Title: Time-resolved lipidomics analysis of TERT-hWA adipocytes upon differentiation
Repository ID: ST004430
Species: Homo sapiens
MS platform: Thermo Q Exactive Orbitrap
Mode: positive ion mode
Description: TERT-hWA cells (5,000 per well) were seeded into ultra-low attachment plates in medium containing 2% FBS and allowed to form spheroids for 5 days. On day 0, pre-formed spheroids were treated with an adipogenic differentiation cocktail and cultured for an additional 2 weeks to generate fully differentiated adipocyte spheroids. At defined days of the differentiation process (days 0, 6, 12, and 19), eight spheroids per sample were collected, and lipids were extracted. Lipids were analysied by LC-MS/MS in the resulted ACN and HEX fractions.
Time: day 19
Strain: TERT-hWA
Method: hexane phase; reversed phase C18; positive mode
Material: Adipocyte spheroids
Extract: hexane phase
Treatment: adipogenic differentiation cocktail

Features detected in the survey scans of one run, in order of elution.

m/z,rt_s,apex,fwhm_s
298.064,2027,7.9e3,49
353.000,2027,7.7e3,30
403.833,2030,1.3e4,79
622.784,2030,1.1e4,71
370.819,2030,9.2e3,22
525.866,2030,8.5e3,38
257.933,2030,8.4e3,68
287.223,2030,7.5e3,14
316.929,2032,1.3e4,84
376.821,2032,1.2e4,74
690.771,2032,8.7e3,52
406.245,2032,7.8e3,63
298.247,2032,7.7e3,36
296.187,2032,7.6e3,22
266.212,2035,8.0e3,41
311.974,2035,7.8e3,44
254.176,2035,7.4e3,33
556.741,2035,7.3e3,27
388.939,2035,6.8e3,30
513.324,2038,1.4e4,85
298.202,2038,8.6e3,87
543.845,2038,8.2e3,22
433.821,2040,9.4e3,57
265.181,2040,7.8e3,30
410.951,2043,1.1e4,90
370.916,2043,1.1e4,71
496.770,2043,1.1e4,74
484.895,2043,1.1e4,46
463.891,2043,9.9e3,71
268.140,2043,9.9e3,84
271.191,2043,7.5e3,11
348.933,2046,1.3e4,76
584.700,2046,9.2e3,63
432.880,2046,8.9e3,54
347.900,2046,8.2e3,33
500.726,2048,9.2e3,79
436.759,2048,8.3e3,68
338.233,2048,8.1e3,35
391.920,2051,8.7e3,30
388.343,2051,7.5e3,27
374.255,2051,7.4e3,24
348.920,2054,1.0e4,76
322.259,2054,8.2e3,27
265.144,2057,7.5e3,22
337.891,2059,9.1e3,65
413.941,2059,8.3e3,22
416.865,2059,8.2e3,16
609.381,2059,8.2e3,27
554.797,2062,9.5e3,35
616.827,2062,8.3e3,87
557.350,2065,1.1e4,33
258.908,2065,9.5e3,19
490.810,2067,8.2e3,22
428.779,2067,8.1e3,44
290.160,2067,7.9e3,22
634.819,2067,7.9e3,30
582.743,2070,8.6e3,74
298.223,2070,7.8e3,19
347.899,2070,7.6e3,16
328.213,2073,8.9e3,17
430.781,2073,8.4e3,22
521.328,2078,1.3e4,68
268.200,2078,9.6e3,19
491.811,2078,8.8e3,30
320.951,2081,9.0e3,60
